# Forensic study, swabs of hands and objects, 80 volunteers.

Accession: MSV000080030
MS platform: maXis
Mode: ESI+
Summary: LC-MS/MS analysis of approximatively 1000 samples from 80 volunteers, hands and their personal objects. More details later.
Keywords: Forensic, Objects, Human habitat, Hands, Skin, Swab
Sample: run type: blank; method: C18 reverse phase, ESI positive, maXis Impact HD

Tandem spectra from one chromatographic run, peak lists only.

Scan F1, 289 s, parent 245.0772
115.0688: 154; 116.0689: 178; 127.0734: 125; 139.9744: 80; 143.9988: 130; 159.0003: 169; 160.9867: 139; 171.0959: 205; 187.0121: 77; 188.0438: 130; 205.0143: 133; 212.0354: 122; 218.0374: 193; 221.0122: 163; 221.0388: 89; 237.1027: 172; 245.0807: 999

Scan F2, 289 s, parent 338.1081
89.0578: 786; 168.0491: 999; 171.1427: 826; 178.9908: 599; 195.0315: 746; 196.1185: 559; 204.0476: 666; 205.0171: 866; 212.9889: 799; 220.7729: 839; 250.1551: 639; 267.2263: 546; 289.9125: 626; 297.0915: 666; 302.9380: 573; 313.9912: 652; 330.6857: 599; 332.9344: 586

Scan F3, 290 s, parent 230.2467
151.0705: 666; 176.9805: 402; 186.0971: 999; 189.0347: 749; 196.1352: 944; 210.1149: 236; 212.2265: 541; 213.2442: 777

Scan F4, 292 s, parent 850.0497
299.9245: 388; 306.7798: 371; 317.9377: 363; 338.0934: 570; 567.9996: 429; 571.6487: 528; 594.6271: 735; 608.0862: 371; 632.9233: 479; 678.1071: 363; 691.1885: 438; 723.6769: 528; 787.1673: 438; 807.9999: 999; 808.1363: 388; 809.0051: 917; 837.5706: 446; 847.6340: 471

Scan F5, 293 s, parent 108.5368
96.0062: 931; 98.8789: 356; 98.9897: 372; 105.0201: 999; 106.0350: 525

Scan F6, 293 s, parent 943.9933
129.0507: 140; 335.2196: 169; 410.0859: 165; 445.7807: 169; 523.1105: 172; 572.6907: 112; 726.4343: 144; 756.6988: 150; 783.0742: 137; 794.3457: 165; 824.9282: 147; 830.0404: 125; 840.4850: 197; 859.9489: 128; 875.1135: 131; 941.0078: 119; 941.7946: 137; 943.9832: 999

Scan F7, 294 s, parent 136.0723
124.5471: 657; 136.0750: 999

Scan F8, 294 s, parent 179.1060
113.0244: 456; 119.0530: 519; 120.0495: 260; 162.0047: 409; 179.1080: 999

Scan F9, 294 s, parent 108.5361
87.0028: 386; 97.0277: 999; 98.0122: 411; 106.0310: 335; 107.0219: 538

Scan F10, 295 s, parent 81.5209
76.5117: 105; 78.7942: 451; 79.0155: 999

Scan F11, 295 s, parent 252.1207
81.0511: 163; 102.0971: 85; 115.9982: 195; 125.0313: 163; 151.9881: 110; 152.8471: 124; 154.0241: 177; 175.0474: 163; 178.0490: 174; 196.0585: 404; 197.0600: 216; 224.0865: 496; 224.1291: 234; 225.0943: 216; 229.0876: 209; 229.9579: 113; 235.1172: 188; 252.1200: 999

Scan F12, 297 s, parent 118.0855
98.9541: 73; 118.0854: 999

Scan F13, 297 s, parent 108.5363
88.0223: 529; 96.5055: 350; 98.5103: 999

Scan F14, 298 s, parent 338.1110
125.0312: 812; 200.0268: 772; 221.0890: 746; 224.0368: 719; 234.0759: 666; 241.0647: 719; 247.0333: 826; 289.1581: 772; 299.1852: 653; 301.1656: 679; 305.1340: 999; 311.9654: 666; 316.0233: 866; 319.0698: 812; 319.1728: 772; 319.2296: 932; 322.1487: 706; 336.1266: 666

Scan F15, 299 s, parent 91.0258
79.0184: 820; 88.0228: 999; 88.5264: 191; 88.8896: 53; 89.5205: 206

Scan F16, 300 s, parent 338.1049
159.0125: 422; 175.9740: 244; 204.8915: 317; 213.2235: 349; 221.1093: 276; 234.2671: 171; 234.9248: 471; 247.1235: 365; 256.0050: 463; 273.0086: 333; 279.0226: 309; 279.0956: 479; 282.9880: 406; 284.0390: 309; 297.0977: 487; 309.8268: 317; 321.3245: 235; 338.1060: 999

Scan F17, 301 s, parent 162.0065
97.9915: 951; 101.9485: 628; 115.9511: 660; 141.9569: 451; 143.9950: 854; 145.0263: 838; 145.0598: 999; 147.0587: 612

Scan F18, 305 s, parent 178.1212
91.0581: 225; 104.0405: 393; 117.9288: 241; 147.0466: 399; 148.0148: 281; 150.0143: 208; 157.0760: 79; 158.9576: 298; 161.0169: 292; 163.1631: 39; 174.0099: 387; 175.1078: 326; 178.1185: 999

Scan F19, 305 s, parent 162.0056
84.9609: 225; 97.9914: 270; 106.0657: 225; 117.0862: 365; 134.9727: 393; 162.0049: 999

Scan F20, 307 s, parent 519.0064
82.0454: 307; 82.9427: 268; 165.9961: 335; 247.9305: 547; 309.2219: 257; 319.0694: 307; 320.0893: 246; 340.2094: 352; 342.9207: 659; 353.9859: 312; 434.9552: 340; 435.1252: 262; 437.0430: 251; 474.0847: 424; 475.0114: 346; 494.8672: 368; 498.9706: 301; 507.4740: 999

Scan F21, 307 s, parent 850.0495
136.0765: 343; 245.9252: 307; 313.1953: 271; 315.9560: 433; 317.9378: 385; 341.1746: 361; 367.1861: 325; 423.8991: 361; 606.7539: 397; 641.6907: 325; 675.9651: 530; 676.7311: 343; 688.9904: 277; 748.1755: 367; 754.7147: 289; 769.1347: 307; 808.0085: 999; 850.0524: 355

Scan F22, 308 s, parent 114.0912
110.8895: 233; 114.0912: 999

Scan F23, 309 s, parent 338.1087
163.0057: 903; 165.0730: 875; 177.0915: 779; 196.1184: 711; 207.1344: 629; 208.9523: 602; 264.2966: 889; 268.2183: 916; 285.0152: 657; 293.0721: 670; 295.1893: 643; 296.9337: 725; 297.1119: 616; 299.8766: 684; 299.9042: 629; 320.8975: 875; 331.2243: 779; 338.1078: 999

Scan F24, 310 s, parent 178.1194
98.0997: 325; 102.9687: 569; 119.0497: 709; 149.0227: 221; 155.9694: 534; 166.1066: 534; 169.0091: 430; 175.1184: 999

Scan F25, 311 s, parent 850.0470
125.0313: 342; 154.0932: 275; 249.1877: 402; 348.9962: 389; 377.4006: 490; 412.9978: 309; 425.4071: 362; 460.9334: 342; 528.8051: 309; 550.4944: 382; 564.9016: 295; 590.6888: 375; 675.9984: 288; 703.7000: 503; 731.9232: 309; 747.9536: 282; 789.1777: 349; 807.9838: 999

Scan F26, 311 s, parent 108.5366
86.5071: 381; 87.0089: 480; 90.9426: 320; 97.5140: 579; 98.5153: 999

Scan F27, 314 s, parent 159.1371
83.0878: 397; 89.0557: 226; 90.9823: 256; 97.9956: 331; 101.0013: 211; 103.0776: 306; 113.9641: 231; 114.9685: 226; 134.9866: 216; 135.0443: 221; 137.9684: 316; 139.0258: 226; 140.9875: 271; 141.0937: 316; 159.1356: 999

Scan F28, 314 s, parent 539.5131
131.0297: 810; 140.0638: 675; 168.9755: 810; 252.8979: 688; 326.8756: 716; 339.2242: 810; 345.0005: 729; 359.1101: 716; 365.9114: 688; 386.1161: 729; 395.4846: 891; 395.8958: 783; 424.9028: 985; 451.4945: 932; 499.4865: 702; 510.1432: 999; 511.4956: 823; 519.5068: 783

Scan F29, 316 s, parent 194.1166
161.0626: 305; 170.9531: 323; 183.0240: 389; 194.1196: 999

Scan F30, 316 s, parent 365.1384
105.0753: 537; 141.0821: 322; 205.0088: 438; 222.0036: 314; 239.1367: 421; 241.0773: 330; 251.0932: 413; 257.9146: 380; 271.8217: 380; 279.1064: 503; 282.9822: 347; 283.9427: 355; 297.9250: 355; 317.2052: 289; 321.2221: 363; 329.1046: 429; 343.0137: 429; 365.1397: 999

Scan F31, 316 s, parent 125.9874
84.9566: 999; 85.9626: 500; 97.0278: 772; 120.9749: 336

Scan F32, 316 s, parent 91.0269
79.0161: 500; 88.0112: 406; 88.0245: 999; 88.1082: 250; 88.8730: 55

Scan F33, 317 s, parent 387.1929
175.0163: 619; 185.0220: 247; 195.0259: 299; 207.0630: 226; 227.0551: 247; 249.0558: 235; 261.9299: 226; 271.0124: 230; 285.0556: 218; 302.9449: 235; 331.1287: 720; 332.1335: 218; 338.8985: 263; 341.1125: 243; 364.9804: 218; 385.0349: 226; 385.2838: 275; 387.1975: 999

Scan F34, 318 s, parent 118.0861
116.9701: 194; 117.9633: 228; 118.0862: 999; 118.1210: 121

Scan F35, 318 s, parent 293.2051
107.0734: 288; 111.1137: 276; 165.0144: 343; 174.8634: 288; 176.9647: 362; 179.1079: 392; 194.9844: 264; 205.0826: 331; 205.1424: 429; 234.9314: 411; 235.0502: 227; 237.1181: 178; 243.3014: 227; 257.1965: 306; 270.0708: 447; 275.1648: 386; 290.1327: 178; 293.2078: 999

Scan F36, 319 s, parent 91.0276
79.0184: 608; 79.2643: 140; 79.5175: 376; 88.0244: 999

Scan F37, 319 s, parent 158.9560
127.0331: 888; 135.9376: 999; 136.9546: 697; 141.9286: 602; 141.9594: 872; 153.9797: 936

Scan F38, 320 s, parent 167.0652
84.9615: 663; 95.0465: 487; 123.0829: 571; 125.9825: 999; 143.9968: 520; 144.0370: 479; 149.0581: 512; 151.0217: 378; 160.9893: 504; 162.0049: 437; 162.0352: 403

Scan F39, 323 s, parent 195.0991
86.9958: 92; 95.0455: 999; 121.0272: 394; 130.0802: 477; 134.8827: 495; 136.0709: 486; 138.0221: 449; 149.0493: 367; 167.0638: 513; 168.0722: 339; 172.0670: 55; 174.9973: 495; 179.9494: 513; 195.1007: 477

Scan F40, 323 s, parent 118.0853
106.5330: 455; 118.0855: 999

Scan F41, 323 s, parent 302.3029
209.0615: 370; 218.9806: 253; 235.0714: 208; 243.1525: 195; 245.8910: 285; 255.0870: 292; 263.0861: 253; 266.1808: 208; 274.8910: 272; 280.0433: 285; 285.1271: 467; 302.3065: 999

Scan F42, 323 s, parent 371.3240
122.9858: 551; 129.0733: 456; 130.0575: 448; 136.0534: 304; 228.1226: 400; 232.1788: 583; 237.1148: 328; 239.0134: 567; 268.2620: 711; 269.2643: 999; 279.1193: 416; 295.1961: 392; 310.2228: 344; 311.2425: 376; 333.1264: 352; 342.6671: 320; 343.4256: 464; 369.1736: 400

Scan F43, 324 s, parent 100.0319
79.0135: 324; 88.0248: 531; 92.0986: 158; 97.0295: 999; 97.9874: 455; 98.0169: 434; 98.0326: 503

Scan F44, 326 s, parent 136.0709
124.0506: 478; 125.0378: 434; 136.0748: 999

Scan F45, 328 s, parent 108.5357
86.0047: 518; 99.0311: 999; 99.9292: 684

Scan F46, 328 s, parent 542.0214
186.9819: 563; 228.8345: 692; 243.9401: 504; 245.9032: 478; 451.4860: 504; 461.0136: 640; 467.5241: 512; 485.7599: 555; 498.4834: 743; 505.1753: 529; 507.4922: 999; 507.5282: 606; 507.9987: 598; 508.1464: 615; 510.0102: 487; 518.9962: 819; 521.5152: 504; 525.9006: 623

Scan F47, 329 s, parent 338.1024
129.0347: 999; 143.9937: 692; 156.9786: 506; 191.0293: 706; 204.0444: 626; 207.1370: 999; 214.8667: 719; 219.0833: 586; 244.0457: 759; 255.0137: 613; 257.0111: 466; 275.0686: 626; 276.1247: 559; 293.1637: 599; 296.1939: 506; 311.1825: 613; 319.2575: 692; 338.1028: 826

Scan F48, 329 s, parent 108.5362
87.0057: 999; 95.0115: 443; 97.0334: 492; 105.0098: 492

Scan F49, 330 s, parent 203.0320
85.9697: 602; 107.0444: 547; 119.9601: 630; 120.9659: 520; 128.0701: 561; 143.0555: 602; 143.9973: 999; 145.9421: 643; 155.0395: 630; 160.9915: 657; 162.0110: 876; 164.0121: 807; 180.0179: 780; 181.0389: 657; 185.1679: 766; 187.1016: 602; 189.0945: 944; 196.8678: 424

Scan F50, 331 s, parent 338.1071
131.8820: 725; 151.0874: 821; 212.9190: 712; 219.0128: 561; 237.0719: 766; 243.9776: 616; 256.8871: 575; 261.0779: 616; 263.1892: 534; 279.0461: 547; 279.0926: 616; 295.0321: 999; 296.1189: 602; 313.2081: 657; 313.2375: 602; 316.0726: 753; 319.2791: 493; 338.1089: 671

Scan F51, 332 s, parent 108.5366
87.0057: 999; 88.0166: 148; 96.0120: 429; 97.0233: 562; 97.9933: 250; 98.0111: 749; 106.1169: 211

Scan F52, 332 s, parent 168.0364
84.9590: 405; 97.9977: 398; 107.0507: 385; 108.9990: 452; 120.9943: 351; 125.9865: 999; 126.0022: 385; 126.9859: 236; 143.9937: 378; 151.0459: 344; 151.1437: 257; 162.0035: 419; 168.0350: 419

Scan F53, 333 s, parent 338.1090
80.9508: 494; 217.9169: 445; 230.0180: 593; 235.0896: 633; 238.1229: 504; 242.0315: 376; 243.0597: 494; 247.1081: 593; 252.0102: 455; 277.1466: 386; 288.9484: 415; 298.3535: 554; 311.0250: 504; 312.1935: 425; 313.1973: 653; 316.0444: 425; 317.0594: 396; 338.1121: 999

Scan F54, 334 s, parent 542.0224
133.0833: 311; 147.0031: 286; 203.0662: 311; 210.0657: 316; 220.2059: 281; 377.9102: 371; 389.8279: 336; 395.4789: 673; 396.4733: 336; 442.4794: 331; 454.9323: 311; 458.5034: 296; 474.4012: 326; 498.4942: 999; 507.9933: 371; 510.6639: 346; 518.9991: 336; 521.5203: 316

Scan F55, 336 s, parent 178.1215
84.9646: 363; 156.1010: 375; 159.0580: 346; 164.0735: 318; 172.0020: 375; 178.1199: 999

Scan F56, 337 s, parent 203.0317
103.0533: 290; 127.0015: 461; 144.0201: 478; 150.1067: 427; 154.9900: 521; 162.0031: 999; 167.0634: 265; 180.0146: 401; 197.0408: 350

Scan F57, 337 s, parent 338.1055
82.0238: 401; 89.0603: 429; 121.0665: 309; 133.0970: 366; 178.8922: 394; 180.9507: 556; 237.0595: 345; 241.0737: 302; 249.9819: 330; 254.0338: 295; 257.1196: 464; 261.0746: 366; 272.6968: 520; 312.8681: 556; 317.3886: 366; 332.2198: 436; 334.1501: 352; 338.1070: 999

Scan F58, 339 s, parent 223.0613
90.0480: 485; 104.0973: 693; 119.0539: 554; 137.1267: 594; 141.9498: 574; 158.1366: 603; 163.0564: 564; 175.0315: 524; 178.1104: 505; 181.0497: 505; 182.9726: 673; 188.9444: 495; 198.9665: 643; 206.1257: 574; 207.0324: 782; 209.0100: 999; 213.0293: 524; 223.0644: 772

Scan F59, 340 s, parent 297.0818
135.1113: 610; 176.9698: 390; 181.1166: 372; 190.9938: 474; 211.0292: 432; 221.9676: 508; 225.0432: 390; 227.0161: 517; 232.9184: 483; 235.9988: 423; 257.2434: 898; 266.2781: 550; 268.0912: 432; 277.1533: 390; 281.0504: 838; 282.0595: 517; 283.0246: 999; 295.0902: 686

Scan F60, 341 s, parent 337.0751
83.0859: 90; 114.0941: 126; 123.0937: 88; 142.1013: 133; 155.1856: 90; 183.9850: 106; 209.9360: 139; 237.0014: 98; 284.0426: 108; 290.9149: 108; 299.0474: 96; 300.9238: 94; 304.7776: 122; 304.9755: 90; 315.8535: 124; 334.9028: 96; 335.1474: 84; 337.0729: 999

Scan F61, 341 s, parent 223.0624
95.0832: 70; 164.0783: 237; 177.9628: 307; 183.1043: 83; 185.9993: 206; 186.9983: 171; 188.1281: 368; 190.1101: 101; 207.0325: 219; 209.0084: 390; 209.9994: 171; 210.0311: 250; 213.0379: 223; 223.0635: 999

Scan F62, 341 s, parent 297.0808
85.0671: 479; 125.0356: 559; 168.8668: 549; 209.0038: 669; 225.0561: 639; 239.2377: 500; 251.1556: 559; 253.0431: 539; 254.9694: 639; 260.0157: 529; 266.9977: 999; 276.2537: 500; 281.0480: 519; 281.1453: 699; 282.0560: 479; 283.0282: 949; 285.0251: 749; 286.0866: 639

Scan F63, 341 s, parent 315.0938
97.0648: 368; 115.9810: 388; 121.0949: 480; 149.0596: 920; 176.9433: 329; 197.0687: 309; 207.0311: 434; 223.0914: 453; 224.0664: 348; 225.0397: 999; 226.0358: 559; 248.0746: 375; 265.0208: 361; 265.0856: 335; 273.9194: 375; 275.1545: 368; 279.1158: 434; 300.0555: 322

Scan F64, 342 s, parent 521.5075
228.9341: 411; 231.1320: 483; 280.9456: 435; 297.1154: 467; 334.9614: 419; 342.8734: 459; 395.4886: 483; 405.3615: 467; 419.1732: 427; 443.1406: 467; 449.1070: 467; 459.1297: 411; 497.0771: 427; 498.4699: 556; 498.5115: 733; 498.9713: 411; 507.5076: 999; 508.0005: 459

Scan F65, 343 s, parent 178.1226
87.0403: 269; 98.9857: 307; 119.0441: 395; 136.0743: 258; 144.9880: 269; 148.0826: 313; 158.9552: 263; 178.1199: 999

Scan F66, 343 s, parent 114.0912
90.9463: 150; 96.0803: 247; 105.0263: 107; 114.0928: 999

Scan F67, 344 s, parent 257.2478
95.0872: 548; 98.9600: 806; 103.0796: 999; 158.9602: 371; 167.0687: 628; 167.0970: 258; 176.9646: 757; 189.0374: 645; 196.9155: 725; 199.0244: 725; 206.9200: 645; 211.9604: 822; 216.9995: 725; 233.8934: 451; 234.9709: 870; 253.9295: 886; 254.1608: 790

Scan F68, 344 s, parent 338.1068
157.0287: 523; 204.0902: 678; 228.9311: 868; 244.9942: 416; 259.1288: 452; 261.0909: 773; 262.9701: 999; 279.1692: 369; 280.9890: 559; 281.0123: 582; 281.1989: 630; 291.0204: 464; 297.1120: 725; 298.8925: 535; 301.0931: 511; 313.1956: 500; 319.2758: 452; 338.1044: 547

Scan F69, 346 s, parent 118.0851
95.0348: 331; 118.0860: 999

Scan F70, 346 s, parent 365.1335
168.0027: 548; 185.0139: 597; 191.0241: 743; 214.9108: 414; 214.9953: 500; 249.1907: 536; 258.9144: 500; 261.0587: 706; 291.1085: 548; 299.1680: 621; 310.9655: 670; 316.0764: 987; 322.1986: 572; 323.8994: 706; 339.2242: 999; 340.0045: 487; 344.2071: 560; 363.2166: 572

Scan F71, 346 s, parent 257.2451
89.0642: 830; 163.0058: 876; 165.2034: 553; 167.0739: 645; 216.0606: 599; 224.1619: 999; 233.9634: 323; 234.0303: 738; 239.0473: 830; 239.1488: 968; 240.2193: 799; 257.2415: 707

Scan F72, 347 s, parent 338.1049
142.9344: 722; 179.1158: 999; 202.0083: 876; 214.2527: 907; 234.9253: 692; 237.9115: 968; 261.9010: 769; 268.9971: 569; 275.0724: 769; 279.0862: 646; 280.0335: 677; 297.0538: 799; 298.1134: 784; 314.1110: 722; 315.0559: 630; 333.0468: 707; 334.0016: 415; 335.8024: 907

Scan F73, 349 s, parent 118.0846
76.0429: 233; 78.7993: 198; 96.5132: 191; 108.0380: 258; 118.0851: 999

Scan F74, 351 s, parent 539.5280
150.9701: 555; 250.9162: 690; 268.0031: 444; 321.9271: 476; 338.0641: 523; 339.9368: 452; 359.1661: 444; 367.0450: 547; 489.5089: 436; 498.4919: 714; 499.0195: 611; 507.4951: 999; 509.9888: 468; 510.1201: 682; 510.4928: 444; 516.5245: 460; 519.0114: 468; 520.0047: 476
